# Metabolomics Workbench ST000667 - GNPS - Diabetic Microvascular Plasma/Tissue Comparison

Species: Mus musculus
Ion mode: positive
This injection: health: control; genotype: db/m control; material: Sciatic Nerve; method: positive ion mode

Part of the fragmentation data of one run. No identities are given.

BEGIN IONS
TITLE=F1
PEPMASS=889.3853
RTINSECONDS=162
59.0629 9
116.9684 3
195.0360 35
252.2907 2
253.0895 100
695.3568 26
831.3342 5
889.3851 31
END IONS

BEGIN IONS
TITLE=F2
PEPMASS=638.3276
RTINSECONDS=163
337.0235 8
338.0288 4
393.0912 5
394.0889 4
469.1149 3
470.1196 4
525.1826 9
526.1782 23
581.2421 15
582.2454 100
END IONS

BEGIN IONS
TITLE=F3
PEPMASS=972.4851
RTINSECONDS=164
335.1216 3
525.1805 4
581.2125 4
581.2446 14
637.3044 100
654.3253 27
660.2820 2
804.2477 2
969.3728 3
972.4980 7
END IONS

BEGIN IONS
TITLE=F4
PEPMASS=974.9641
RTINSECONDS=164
581.2219 17
637.3036 100
654.3217 9
659.2889 77
966.4464 4
974.9601 54
END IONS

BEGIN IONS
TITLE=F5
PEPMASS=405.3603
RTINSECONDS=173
59.0631 28
123.1122 5
127.1107 5
167.0449 18
194.9264 10
242.2893 22
300.2616 16
300.9540 32
312.2395 33
318.9424 8
319.2829 49
405.3584 100
END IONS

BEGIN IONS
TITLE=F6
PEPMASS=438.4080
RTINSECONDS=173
59.0641 24
89.0599 8
89.0657 3
133.0873 34
149.0261 7
177.1134 6
195.0389 11
195.1199 2
239.1481 100
257.9574 9
403.2990 26
421.3512 44
421.3622 21
END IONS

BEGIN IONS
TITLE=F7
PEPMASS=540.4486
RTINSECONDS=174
104.1036 10
133.0879 27
184.0714 14
259.0590 4
283.1731 8
284.2630 12
327.1988 89
327.2177 17
443.2154 10
443.2359 47
461.2340 30
479.2347 5
504.2741 100
505.0854 8
522.3751 38
523.4033 5
540.4436 91
END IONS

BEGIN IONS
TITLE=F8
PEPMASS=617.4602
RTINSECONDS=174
350.3419 4
423.1765 2
423.4311 100
558.1602 3
617.4633 6
END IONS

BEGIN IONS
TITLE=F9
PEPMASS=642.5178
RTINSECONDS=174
59.0603 1
133.0830 7
135.1057 1
177.1161 3
195.0379 20
299.2915 7
371.0504 6
372.0644 2
390.0699 6
415.2488 6
465.4082 6
522.2442 3
522.3770 18
625.4752 37
642.5128 100
END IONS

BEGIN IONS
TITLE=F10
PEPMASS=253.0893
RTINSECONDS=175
59.0630 30
88.9365 3
114.9509 3
116.9682 68
134.9792 6
152.9891 2
195.0359 100
253.0891 13
END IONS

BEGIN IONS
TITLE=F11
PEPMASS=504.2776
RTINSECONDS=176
161.9623 7
179.9702 1
443.2005 10
443.2196 43
443.2426 6
461.2423 31
504.2840 100
END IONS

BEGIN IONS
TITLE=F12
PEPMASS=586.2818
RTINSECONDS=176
201.9595 4
243.9648 5
257.9722 3
445.2642 6
488.2965 10
525.2252 100
526.2598 77
551.0314 5
586.2775 83
END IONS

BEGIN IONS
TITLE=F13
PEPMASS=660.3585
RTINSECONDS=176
116.9684 11
152.9875 5
195.0372 100
294.3110 4
466.3112 9
466.3296 48
493.9651 7
504.2627 4
600.1796 7
600.2471 4
602.2457 2
603.2210 8
660.3604 74
END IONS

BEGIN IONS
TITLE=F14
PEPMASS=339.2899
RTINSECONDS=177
55.0558 9
67.0569 5
81.0674 5
98.9744 34
114.9579 4
158.9958 100
159.0298 11
171.0184 10
174.9404 18
177.0052 36
177.0411 5
180.9534 5
213.1465 3
219.0172 59
219.0592 20
256.9642 33
304.2885 7
END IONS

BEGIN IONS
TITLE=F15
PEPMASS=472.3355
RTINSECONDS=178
161.0213 11
179.0268 4
349.3249 8
411.2807 11
411.2928 9
414.0671 3
429.2943 100
472.3380 79
END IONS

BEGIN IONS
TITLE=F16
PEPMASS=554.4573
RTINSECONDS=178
73.0484 2
89.0604 3
133.0857 4
177.1107 4
207.0344 7
223.0634 24
225.0412 2
266.9993 18
281.0505 15
285.0110 6
297.0836 9
299.0569 2
299.2943 4
327.1978 2
327.2157 2
341.0174 4
355.0725 68
369.9338 3
371.1017 100
429.0866 3
494.3337 3
519.1562 4
537.1493 9
537.4376 35
554.4606 86
END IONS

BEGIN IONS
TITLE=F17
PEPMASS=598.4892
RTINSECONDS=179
59.0639 3
133.0831 5
163.1134 1
177.1115 5
213.0913 2
242.2467 4
269.1508 7
299.2919 1
325.2058 6
375.1894 5
431.2571 4
478.3479 1
518.4181 1
536.2048 3
538.2935 1
581.4617 20
598.4914 100
END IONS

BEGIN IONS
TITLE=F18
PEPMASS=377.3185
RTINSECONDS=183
81.0702 2
98.9757 5
123.1178 7
183.1909 2
214.9525 7
256.9653 100
258.9513 3
274.9748 43
317.0196 5
335.0257 4
340.7733 4
359.1433 3
377.3140 52
END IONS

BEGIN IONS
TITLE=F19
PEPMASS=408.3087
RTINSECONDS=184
81.0199 15
94.0269 7
108.0458 4
122.0571 3
136.0739 3
137.0822 3
149.0216 4
150.0914 7
164.1059 11
178.1189 11
179.1289 3
192.1344 4
195.0421 3
195.1210 8
206.1505 9
220.1667 4
221.1744 67
222.1783 8
248.1614 7
249.1663 7
249.2020 2
250.1768 100
266.1728 44
294.1630 3
362.3021 23
362.3288 3
391.2921 6
391.3452 6
406.2905 21
408.3101 89
END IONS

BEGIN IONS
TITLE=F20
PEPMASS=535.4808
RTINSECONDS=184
195.0297 2
256.9645 4
379.3297 6
414.9547 11
462.4062 7
475.2858 5
475.3027 2
535.4804 100
END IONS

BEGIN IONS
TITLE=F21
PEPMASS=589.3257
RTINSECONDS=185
59.0621 18
59.0658 23
195.0362 5
279.7991 6
378.9263 10
388.8226 3
395.0731 49
526.9277 8
589.3322 100
END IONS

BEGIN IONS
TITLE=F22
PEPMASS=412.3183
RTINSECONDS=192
59.0640 3
71.0874 2
107.0717 6
217.0185 87
218.0222 100
232.9866 4
275.2599 19
293.0058 11
310.9820 7
311.0168 6
322.3192 2
323.3094 4
323.3229 3
324.3149 13
330.2561 5
338.3407 6
351.3005 7
352.3096 29
371.1646 2
377.3486 2
395.0957 2
395.2318 6
395.2872 9
395.3059 4
395.3932 15
412.3229 8
END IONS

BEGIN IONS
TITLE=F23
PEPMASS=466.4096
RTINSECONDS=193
83.0883 4
89.0594 4
133.0896 6
179.0222 3
195.0387 5
239.1470 10
294.3161 64
312.3259 22
324.2287 15
342.2380 2
384.2516 2
392.2814 3
401.2673 4
403.9491 2
404.9340 4
405.2250 18
406.2316 100
406.2698 2
408.2821 3
415.0337 5
423.2975 3
424.2405 29
430.3495 5
431.0780 11
431.2643 56
448.3138 33
449.1654 5
449.2746 14
449.3816 47
464.8476 2
466.4130 25
END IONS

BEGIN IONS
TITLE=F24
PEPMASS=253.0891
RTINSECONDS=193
59.0631 48
88.9384 3
114.9532 3
116.9683 77
134.9781 6
152.9896 4
195.0360 100
253.0920 10
END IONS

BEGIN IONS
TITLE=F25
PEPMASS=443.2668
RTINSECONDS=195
309.2094 35
323.2248 100
327.2184 13
341.2346 46
359.2400 5
383.2449 23
401.2499 6
443.2675 37
END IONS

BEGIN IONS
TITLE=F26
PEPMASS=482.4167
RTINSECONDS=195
59.0617 1
85.0300 5
89.0622 4
133.0878 5
177.1116 2
225.0508 1
239.1452 1
283.1745 16
309.2047 1
323.2278 1
357.0721 2
367.2862 2
368.1562 1
424.3331 1
465.3842 12
482.4173 100
END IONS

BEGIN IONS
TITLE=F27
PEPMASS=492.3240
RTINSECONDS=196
119.0491 2
147.1143 3
163.1129 7
175.1118 20
195.0346 3
213.0893 10
251.0453 6
269.1511 45
307.1102 17
324.1788 3
325.2166 100
363.1719 33
369.0031 3
411.0940 2
419.2323 22
474.3493 2
475.1826 2
475.2928 38
END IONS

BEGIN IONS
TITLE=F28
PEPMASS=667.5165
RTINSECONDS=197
131.0018 1
195.0402 1
309.2087 16
323.2263 38
327.2206 9
341.2343 16
345.2344 4
359.2490 2
365.2376 2
383.2512 4
607.3840 3
607.4988 30
625.5000 3
667.5179 100
END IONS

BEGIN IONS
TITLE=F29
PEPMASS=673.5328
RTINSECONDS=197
315.2296 4
329.2435 100
367.2820 15
389.2701 10
613.4827 2
631.5114 4
673.5381 48
END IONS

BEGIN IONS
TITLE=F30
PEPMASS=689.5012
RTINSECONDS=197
345.2174 2
405.2281 13
405.2441 7
629.4775 100
647.4886 26
689.4985 14
END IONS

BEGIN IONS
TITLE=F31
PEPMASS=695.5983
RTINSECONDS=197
217.0201 12
329.2537 3
350.3041 13
351.3086 100
367.2835 5
411.0394 5
411.0619 11
580.5342 2
635.4905 9
695.5967 27
END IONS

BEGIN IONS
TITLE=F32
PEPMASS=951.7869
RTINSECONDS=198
309.2106 6
323.2247 5
607.4960 10
667.5185 100
685.5385 3
891.7667 14
951.7902 25
END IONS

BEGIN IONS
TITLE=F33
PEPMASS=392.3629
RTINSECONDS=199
59.0629 100
123.1150 13
124.1194 3
149.0264 21
150.0244 12
204.1919 12
229.9298 4
232.1978 5
234.2032 38
250.2093 28
271.9385 15
289.9469 8
302.8900 4
346.3237 5
351.3082 60
375.3259 14
392.3687 36
END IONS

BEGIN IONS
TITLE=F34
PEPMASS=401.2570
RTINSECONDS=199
59.0623 4
141.0563 17
207.0689 8
238.9983 25
260.9523 6
289.0678 50
296.9569 30
323.2245 100
341.0869 13
343.1922 20
END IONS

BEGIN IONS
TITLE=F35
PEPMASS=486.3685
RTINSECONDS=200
100.1107 7
325.2300 9
341.2328 4
403.2523 7
406.2221 6
413.3257 8
426.2654 4
427.2951 66
443.3123 4
486.3641 100
END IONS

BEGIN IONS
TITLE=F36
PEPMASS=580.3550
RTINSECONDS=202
104.1073 2
116.9680 8
184.0708 5
185.0755 4
195.0357 100
562.4059 4
580.3552 18
END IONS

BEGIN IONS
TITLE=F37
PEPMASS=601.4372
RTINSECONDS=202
59.0625 14
59.0705 3
104.1094 6
195.0353 11
217.0155 6
413.3192 29
453.2197 3
481.2152 100
497.1793 11
499.2134 9
499.2370 22
525.3529 3
539.2408 9
541.1539 6
541.2434 19
541.3252 35
542.3317 86
543.2637 6
543.3871 3
559.1547 6
559.3433 3
566.4586 9
584.4421 9
END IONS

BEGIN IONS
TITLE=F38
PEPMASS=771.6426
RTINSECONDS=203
329.2451 4
427.0138 44
711.2794 19
711.4460 21
711.4835 88
754.5562 100
END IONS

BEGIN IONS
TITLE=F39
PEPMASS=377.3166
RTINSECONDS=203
81.0707 3
98.9758 10
123.1165 9
195.0365 8
196.9170 4
214.9505 7
247.1624 2
256.9647 100
274.9744 42
292.9883 4
316.9412 3
316.9902 2
377.3166 51
END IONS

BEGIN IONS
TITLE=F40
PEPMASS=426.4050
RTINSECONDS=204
59.0628 60
97.0999 8
109.1036 9
123.1186 3
127.1148 16
172.9861 7
240.1493 9
261.9079 9
288.9249 5
288.9405 10
302.9780 20
366.3609 11
366.3798 11
391.3539 37
408.3307 17
409.2751 67
409.3353 29
409.3835 29
426.4012 100
END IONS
